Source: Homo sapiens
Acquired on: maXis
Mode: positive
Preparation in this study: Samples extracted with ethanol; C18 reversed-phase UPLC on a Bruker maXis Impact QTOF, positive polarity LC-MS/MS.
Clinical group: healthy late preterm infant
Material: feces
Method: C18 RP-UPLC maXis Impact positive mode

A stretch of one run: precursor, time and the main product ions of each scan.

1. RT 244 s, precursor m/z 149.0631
#|mz|norm. int. (%)
1|105.038|100.0
2|95.051|32.1
3|149.062|21.0
4|77.042|17.7
5|106.044|9.4
6|96.055|4.2

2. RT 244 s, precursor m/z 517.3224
#|mz|norm. int. (%)
1|145.053|100.0
2|133.089|53.0
3|89.062|34.4
4|177.117|26.8
5|144.080|15.5
6|196.090|9.4
7|174.076|8.9
8|99.047|8.6
9|124.083|8.0
10|233.107|7.8
11|146.056|7.2
12|166.093|7.1
13|102.071|6.9
14|87.047|6.8
15|437.249|6.2
16|481.276|5.9
17|221.141|5.8
18|218.105|5.6

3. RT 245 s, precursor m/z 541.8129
#|mz|norm. int. (%)
1|145.053|100.0
2|133.089|44.3
3|89.062|29.8
4|177.116|22.8
5|144.081|15.8
6|166.094|9.4
7|99.046|9.2
8|233.106|7.0
9|174.076|6.8
10|494.282|6.6
11|221.144|6.5
12|146.056|6.5
13|196.090|6.4
14|246.099|5.1
15|188.107|4.9
16|102.070|4.8
17|189.080|4.7
18|101.026|4.6

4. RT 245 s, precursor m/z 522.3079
#|mz|norm. int. (%)
1|145.053|100.0
2|133.089|61.3
3|89.062|43.5
4|102.071|25.0
5|177.116|21.6
6|124.084|20.7
7|99.047|15.3
8|80.057|12.8
9|73.031|11.5
10|146.057|10.3
11|87.047|8.7
12|155.103|7.6
13|146.097|7.4
14|101.027|6.4
15|221.143|4.8

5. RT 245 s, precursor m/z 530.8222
#|mz|norm. int. (%)
1|145.053|100.0
2|133.089|42.2
3|89.062|30.3
4|177.116|20.9
5|99.047|12.5
6|233.108|7.7
7|146.056|7.4
8|124.083|7.3
9|102.070|7.1
10|144.080|6.5
11|155.103|5.2
12|221.144|5.1
13|101.026|4.6
14|87.047|4.2

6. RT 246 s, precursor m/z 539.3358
#|mz|norm. int. (%)
1|145.053|100.0
2|133.089|47.0
3|89.062|33.9
4|177.116|31.2
5|144.081|15.9
6|99.047|11.2
7|221.143|8.4
8|174.077|8.3
9|196.091|7.9
10|166.094|7.6
11|233.107|6.5
12|146.056|6.1
13|124.084|6.1
14|224.086|5.9
15|189.080|5.8
16|268.114|5.4
17|246.099|4.9
18|277.134|4.8

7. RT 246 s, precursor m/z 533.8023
#|mz|norm. int. (%)
1|145.053|100.0
2|133.089|39.7
3|89.062|31.5
4|177.116|21.4
5|99.047|13.3
6|144.080|7.7
7|124.083|6.8
8|146.056|6.7
9|233.107|6.5
10|102.070|6.5
11|101.026|5.0
12|221.143|4.8

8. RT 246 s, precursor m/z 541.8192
#|mz|norm. int. (%)
1|145.055|100.0
2|133.090|51.1
3|89.063|40.0
4|177.118|22.7
5|99.048|12.7
6|144.082|11.9
7|124.085|8.3
8|166.096|8.1
9|102.071|8.0
10|87.047|7.7
11|221.145|7.4
12|174.078|6.5
13|196.092|6.0
14|146.058|5.9
15|80.058|5.8
16|101.027|5.3
17|189.082|5.3
18|218.107|5.2

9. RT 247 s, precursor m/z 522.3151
#|mz|norm. int. (%)
1|145.054|100.0
2|133.090|67.7
3|89.063|43.0
4|102.072|26.4
5|177.118|22.2
6|124.085|19.1
7|80.059|17.0
8|99.048|14.5
9|87.047|12.4
10|73.032|12.0
11|146.058|7.3
12|146.099|6.8
13|101.026|6.4
14|111.076|6.2
15|155.103|6.1
16|233.112|5.0
17|134.094|4.7
18|131.077|4.6

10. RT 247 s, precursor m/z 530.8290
#|mz|norm. int. (%)
1|145.054|100.0
2|133.090|45.0
3|89.063|35.2
4|177.118|15.8
5|99.047|10.9
6|144.082|7.7
7|102.073|7.5
8|146.057|7.1
9|233.109|6.8
10|189.082|6.2
11|221.145|5.1
12|525.312|4.9
13|87.049|4.8
14|277.140|4.8
15|124.086|4.7
16|146.098|4.1

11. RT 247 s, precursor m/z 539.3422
#|mz|norm. int. (%)
1|145.055|100.0
2|133.090|71.2
3|89.064|61.1
4|177.118|27.7
5|102.072|13.0
6|87.047|12.1
7|99.047|12.0
8|124.084|11.7
9|73.031|9.4
10|144.082|9.2
11|80.058|7.8
12|233.109|7.2
13|221.146|7.0
14|166.097|6.3
15|131.075|5.6
16|101.027|5.6
17|111.049|4.9
18|196.093|4.8

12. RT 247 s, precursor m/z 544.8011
#|mz|norm. int. (%)
1|145.054|100.0
2|133.091|63.8
3|89.063|37.2
4|337.116|31.5
5|177.118|24.1
6|124.085|22.7
7|544.800|20.8
8|102.071|20.3
9|80.058|12.8
10|99.047|11.3
11|146.099|9.8
12|155.104|9.7
13|73.032|8.1
14|146.058|7.6
15|87.048|7.1
16|134.094|5.1
17|111.077|5.1
18|481.279|4.5
